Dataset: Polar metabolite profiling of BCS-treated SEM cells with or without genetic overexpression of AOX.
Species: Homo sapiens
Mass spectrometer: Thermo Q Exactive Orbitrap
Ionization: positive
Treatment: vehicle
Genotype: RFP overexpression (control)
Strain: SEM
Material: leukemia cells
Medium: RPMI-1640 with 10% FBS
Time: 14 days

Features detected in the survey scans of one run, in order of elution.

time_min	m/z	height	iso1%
9.48	508.108	5.5e5	-
9.48	302.097	4.0e5	-
9.48	267.097	3.9e5	-
9.48	120.044	1.8e5	-
9.48	100.075	1.3e5	-
9.48	221.003	1.1e5	-
9.48	153.091	9.4e4	-
9.48	300.200	5.1e4	-
9.51	226.180	3.4e5	-
9.51	227.113	2.7e5	-
9.51	209.153	1.1e5	-
9.51	218.110	9.1e4	-
9.51	128.070	8.9e4	-
9.51	228.231	7.6e4	-
9.51	253.179	7.0e4	-
9.51	144.077	6.8e4	-
9.51	203.175	6.4e4	-
9.53	141.138	1.1e5	-
9.53	272.137	1.1e5	-
9.53	148.096	9.1e4	-
9.53	150.076	8.1e4	-
9.53	374.043	8.0e4	-
9.53	721.500	7.8e4	-
9.56	371.040	4.5e5	-
9.56	214.090	3.3e5	-
9.56	226.037	2.2e5	-
9.56	119.089	1.8e5	-
9.56	332.077	1.3e5	-
9.56	79.043	1.1e5	-
9.56	377.048	9.3e4	-
9.56	211.096	8.5e4	-
9.56	330.007	8.3e4	-
9.56	502.108	7.6e4	-
9.56	356.277	6.6e4	-
9.56	167.033	5.9e4	-
9.56	191.127	5.9e4	-
9.58	278.086	6.4e5	-
9.58	317.081	5.1e5	-
9.58	537.040	3.3e5	28
9.58	295.112	3.3e5	-
9.58	85.028	3.1e5	-
9.58	358.070	2.5e5	-
9.58	129.138	2.1e5	-
9.58	479.130	2.0e5	-
9.58	89.055	1.7e5	-
9.58	145.097	1.5e5	-
9.58	242.076	1.2e5	-
9.58	134.117	9.6e4	-
9.58	198.148	7.9e4	-
9.58	115.075	6.4e4	-
9.58	71.085	6.4e4	-
9.58	548.142	6.2e4	-
9.61	192.024	2.7e5	-
9.61	333.059	2.4e5	-
9.61	107.065	2.1e5	-
9.61	198.052	1.8e5	-
9.61	89.107	1.5e5	-
9.61	388.110	1.4e5	-
9.61	339.063	1.4e5	-
9.61	194.084	1.4e5	-
9.61	75.031	1.1e5	-
9.61	354.058	1.1e5	-
9.61	290.268	9.8e4	-
9.61	170.117	9.2e4	-
9.61	260.026	9.2e4	-
9.61	234.097	8.8e4	-
9.61	391.191	8.3e4	-
9.61	243.054	8.1e4	-
9.61	79.021	8.0e4	-
9.63	153.070	1.9e5	-
9.63	333.175	1.5e5	-
9.63	222.112	8.9e4	-
9.63	229.199	7.5e4	-
9.63	211.169	7.3e4	-
9.63	151.111	6.0e4	-
9.66	340.026	5.6e5	-
9.66	538.133	2.7e5	-
9.66	160.133	1.2e5	-
9.66	444.377	1.2e5	-
9.66	184.180	1.1e5	-
9.66	177.159	9.1e4	-
9.68	361.088	1.6e5	-
9.68	284.031	1.1e5	-
9.68	380.165	6.4e4	-
9.71	222.028	5.1e5	-
9.71	184.005	4.8e5	-
9.71	263.086	2.9e5	-
9.71	516.150	2.4e5	-
9.71	80.973	2.4e5	-
9.71	154.044	1.7e5	-
9.71	304.247	1.2e5	-
9.71	353.121	1.2e5	-
9.71	118.122	1.2e5	-
9.71	107.070	9.1e4	-
9.73	249.107	6.3e5	-
9.73	192.050	6.1e5	-
9.73	152.047	4.8e5	-
9.73	104.107	4.5e5	-
9.73	120.065	4.2e5	-
9.73	294.053	3.5e5	-
9.73	298.095	2.0e5	-
9.73	159.185	1.8e5	-
9.73	213.159	1.3e5	-
9.73	239.127	1.3e5	-
9.73	293.195	1.1e5	-
9.73	91.054	1.1e5	-
9.73	89.059	1.0e5	-
9.73	70.065	8.8e4	-
9.73	123.080	7.6e4	-
9.76	86.096	6.0e5	-
9.76	242.126	5.7e5	-
9.76	116.034	1.8e5	-
9.76	149.117	1.6e5	-
9.76	663.449	1.3e5	-
9.76	117.091	1.1e5	-
9.76	123.116	7.6e4	-
9.78	550.205	5.6e5	-
9.78	582.207	3.5e5	-
9.78	71.073	3.0e5	-
9.78	88.039	2.9e5	-
9.78	80.973	2.5e5	-
9.78	205.190	2.1e5	-
9.78	340.109	1.9e5	-
9.78	264.054	1.8e5	-
9.78	399.072	1.5e5	-
9.78	91.783	1.1e5	-
9.81	184.091	3.2e5	-
9.81	184.052	2.1e5	-
9.81	419.080	1.0e5	-
9.81	166.026	7.0e4	-
9.83	263.049	2.7e5	-
9.83	369.116	1.8e5	-
9.83	398.080	1.7e5	-
9.83	92.046	1.3e5	-
9.83	444.377	1.3e5	-
9.83	134.117	1.2e5	-
9.83	174.204	1.1e5	-
9.83	169.086	1.1e5	-
9.83	290.268	8.5e4	-
9.83	452.320	7.7e4	-
9.83	121.044	5.6e4	-
9.86	158.154	4.2e5	-
9.86	871.190	1.9e5	-
9.86	270.147	1.6e5	-
9.86	253.179	9.3e4	-
9.86	118.065	9.1e4	-
9.86	76.457	8.4e4	-
9.86	758.212	7.9e4	-
9.86	89.071	5.6e4	-
9.88	710.110	6.0e5	29
9.88	71.073	2.3e5	-
9.88	76.458	1.7e5	-
9.88	336.139	1.2e5	-
9.88	610.178	1.1e5	-
9.88	345.103	1.0e5	-
9.88	198.148	1.0e5	-
9.88	460.201	9.2e4	-
9.88	229.198	9.0e4	-
9.88	461.357	8.8e4	-
9.91	136.112	1.3e5	-
9.91	272.137	1.1e5	-
9.91	126.266	7.2e4	-
9.91	139.050	6.5e4	-
9.93	321.091	5.2e5	14
9.93	475.093	5.0e5	19
9.93	306.074	3.9e5	-
9.93	172.071	2.4e5	-
9.93	376.024	1.5e5	-
9.93	430.034	1.3e5	-
9.93	272.999	1.1e5	-
9.93	177.032	7.5e4	-
9.93	71.085	5.8e4	-
9.95	321.052	3.2e5	-
9.95	530.054	1.8e5	-
9.95	543.025	1.8e5	-
9.95	378.066	1.3e5	-
9.95	309.078	8.0e4	-
9.95	156.102	5.7e4	-
9.95	431.382	5.3e4	-
9.95	97.076	4.8e4	-
9.98	716.150	1.6e5	-
9.98	139.112	6.4e4	-
10.00	133.060	5.7e5	-
10.00	170.057	5.4e5	-
10.00	154.074	5.3e5	-
10.00	278.086	2.8e5	25
10.00	231.097	2.6e5	-
10.00	232.081	2.4e5	-
10.00	196.060	2.2e5	-
10.00	491.089	1.6e5	-
10.00	195.002	1.2e5	-
10.00	243.054	9.8e4	-
10.00	680.471	7.8e4	-
10.00	159.149	7.3e4	-
10.00	140.010	7.2e4	-
10.00	141.018	7.2e4	-
10.00	222.112	7.2e4	-
10.00	167.033	6.7e4	-
10.00	759.212	6.4e4	-
10.00	219.174	6.0e4	-
10.00	189.123	5.9e4	-
10.00	611.178	5.1e4	-
10.00	344.226	4.8e4	-
10.03	128.143	3.7e5	-
10.03	178.122	1.5e5	-
10.03	253.104	1.4e5	-
10.03	190.199	1.4e5	-
10.03	448.046	1.3e5	-
10.03	271.103	1.2e5	-
10.03	214.071	1.0e5	-
10.03	310.111	8.2e4	-
10.03	295.210	6.8e4	-
10.03	342.041	6.7e4	-
10.03	269.210	6.6e4	-
10.03	200.037	6.4e4	-
10.03	708.504	5.7e4	-
10.03	240.142	5.2e4	-
10.03	193.158	5.1e4	-
10.03	457.302	4.0e4	-
10.03	127.123	3.8e4	-
10.05	459.068	3.7e5	19
10.05	235.056	1.0e5	-
10.05	416.078	7.6e4	-
10.05	499.061	6.7e4	-
10.05	280.101	6.6e4	-
10.05	253.066	6.3e4	-
10.05	200.164	6.0e4	-
10.05	273.119	6.0e4	-
10.05	537.165	6.0e4	-
10.05	448.347	4.6e4	-
10.08	303.081	1.3e5	-
10.08	252.997	6.1e4	-
10.08	199.133	5.6e4	-
10.08	209.153	5.6e4	-
10.08	136.075	5.0e4	-
10.08	156.138	4.7e4	-
10.08	181.083	4.4e4	-
10.08	415.078	4.3e4	-
10.10	320.059	5.5e5	13
10.10	120.065	4.8e5	-
10.10	124.999	4.4e5	-
10.10	489.113	2.2e5	-
10.10	184.008	1.5e5	-
10.10	190.107	1.4e5	-
10.10	178.071	7.0e4	-
10.10	72.044	6.4e4	-
10.10	202.144	4.9e4	-
10.10	152.070	4.7e4	-
10.13	205.081	4.5e5	-
10.13	320.107	4.2e5	12
10.13	323.107	1.4e5	-
10.13	611.095	8.7e4	-
10.13	642.027	8.5e4	-
10.13	292.113	6.8e4	-
10.13	855.054	6.0e4	-
10.13	431.070	5.8e4	-
10.13	436.064	5.5e4	-
10.13	128.034	5.1e4	-
10.13	450.003	5.1e4	-
10.13	325.041	5.0e4	-
10.13	137.096	4.6e4	-
10.13	158.081	4.4e4	-
10.13	294.226	4.3e4	-
10.15	450.017	3.1e5	-
10.15	337.086	1.8e5	-
10.15	212.043	1.4e5	-
10.15	255.008	1.2e5	-
10.15	166.065	9.8e4	-
10.15	296.063	9.2e4	-
10.15	506.012	7.5e4	-
10.15	256.029	7.4e4	-
10.15	156.029	6.9e4	-
10.15	239.066	6.3e4	-
10.15	133.086	6.1e4	-
10.15	155.045	5.5e4	-
10.18	340.026	5.1e5	-
10.18	233.026	3.6e5	-
10.18	174.039	2.0e5	-
10.18	451.117	1.8e5	-
10.18	791.147	9.9e4	-
10.18	202.180	9.5e4	-
10.18	337.030	7.7e4	-
10.18	112.039	7.6e4	-
10.18	315.058	6.7e4	-
10.18	491.031	6.4e4	-
10.18	274.273	5.0e4	-
10.18	167.154	4.9e4	-
10.18	152.016	4.3e4	-
10.18	266.087	4.2e4	-
10.18	660.039	4.0e4	-
10.18	179.106	3.8e4	-
10.20	136.061	6.1e5	6
10.20	191.066	4.8e5	-
10.20	144.065	3.1e5	-
10.20	230.065	2.9e5	-
10.20	405.007	2.9e5	-
10.20	625.109	2.2e5	-
10.20	422.034	2.2e5	-
10.20	168.065	1.8e5	-
10.20	224.076	1.6e5	-
10.20	348.068	1.5e5	-
10.20	260.052	1.3e5	-
10.20	141.040	1.1e5	-
10.20	126.055	1.1e5	-
10.20	646.040	9.1e4	-
10.20	393.289	7.7e4	-
10.20	298.077	7.4e4	-
10.20	965.091	6.5e4	-
10.20	96.044	6.4e4	-
10.20	212.164	5.4e4	-
10.20	532.438	5.4e4	-
10.20	221.138	4.7e4	-
10.20	118.065	4.2e4	-
10.20	247.226	4.0e4	-
10.23	255.064	9.9e4	-
10.23	173.055	8.8e4	-
10.23	426.989	8.2e4	-
10.23	129.018	5.7e4	-
10.23	199.096	5.4e4	-
10.23	286.116	5.3e4	-
10.23	97.028	4.9e4	-
10.23	912.157	4.9e4	-
10.23	342.023	4.7e4	-
10.23	196.126	4.6e4	-
10.25	615.148	2.0e5	-
10.25	652.048	1.9e5	23
10.25	186.062	1.4e5	-
10.25	360.112	1.3e5	-
10.25	324.057	1.3e5	-
10.25	322.015	1.2e5	-
10.25	284.196	8.5e4	-
10.25	154.086	4.0e4	-
10.28	350.070	2.9e5	-
10.28	365.067	1.9e5	-
10.28	276.118	1.7e5	-
10.28	341.026	5.7e4	-
10.28	351.041	5.4e4	-
10.28	227.200	3.8e4	-
10.30	174.998	5.2e4	-
10.30	307.076	5.0e4	-
10.33	757.079	2.4e5	33
10.33	241.030	4.4e4	-
10.36	132.065	5.8e5	-
10.36	84.044	5.5e5	-
10.36	258.109	5.1e5	-
10.36	249.045	3.9e5	-
10.36	133.060	3.8e5	-
10.36	249.107	3.8e5	-
10.36	324.091	3.5e5	-
10.36	319.075	2.9e5	-
10.36	296.096	2.5e5	-
10.36	322.075	2.5e5	-
10.36	257.076	2.4e5	-
10.36	295.112	2.2e5	-
10.36	303.081	2.0e5	-
10.36	368.080	1.8e5	-
10.36	260.075	1.8e5	-
10.36	248.123	1.5e5	-
10.36	259.092	1.2e5	-
10.36	235.092	1.1e5	-
10.36	206.066	9.5e4	-
10.36	276.070	8.2e4	-
10.36	304.065	8.1e4	-
10.36	129.066	7.9e4	-
10.36	142.086	7.5e4	-
10.36	209.076	6.7e4	-
10.36	160.060	4.8e4	-
10.36	403.303	4.7e4	-
10.36	193.133	4.4e4	-
10.36	176.091	4.4e4	-
10.36	291.081	4.3e4	-
10.36	308.069	4.2e4	-
10.36	265.102	4.0e4	-
10.38	277.138	1.4e5	-
10.38	347.165	6.1e4	-
10.38	262.150	5.7e4	-
10.38	214.180	5.5e4	-
10.38	248.076	4.7e4	-
10.41	209.003	1.8e5	-
10.41	187.071	7.9e4	-
10.41	414.075	7.4e4	-
10.43	252.992	7.2e4	-
10.43	176.139	6.8e4	-
10.43	204.134	6.4e4	-
10.43	274.974	4.1e4	-
10.46	88.112	4.0e5	-
10.46	349.052	5.0e4	-
10.46	309.040	4.5e4	-
10.46	137.046	4.2e4	-
10.51	221.076	2.1e5	-
10.51	232.140	1.6e5	-
10.51	142.026	6.8e4	-
10.51	421.320	5.3e4	-
10.53	146.165	5.4e5	7
10.53	390.062	2.2e5	13
10.53	129.138	1.6e5	-
10.53	332.060	1.1e5	31
10.53	243.964	4.8e4	-
10.53	318.078	3.9e4	-
10.56	164.091	4.8e4	-
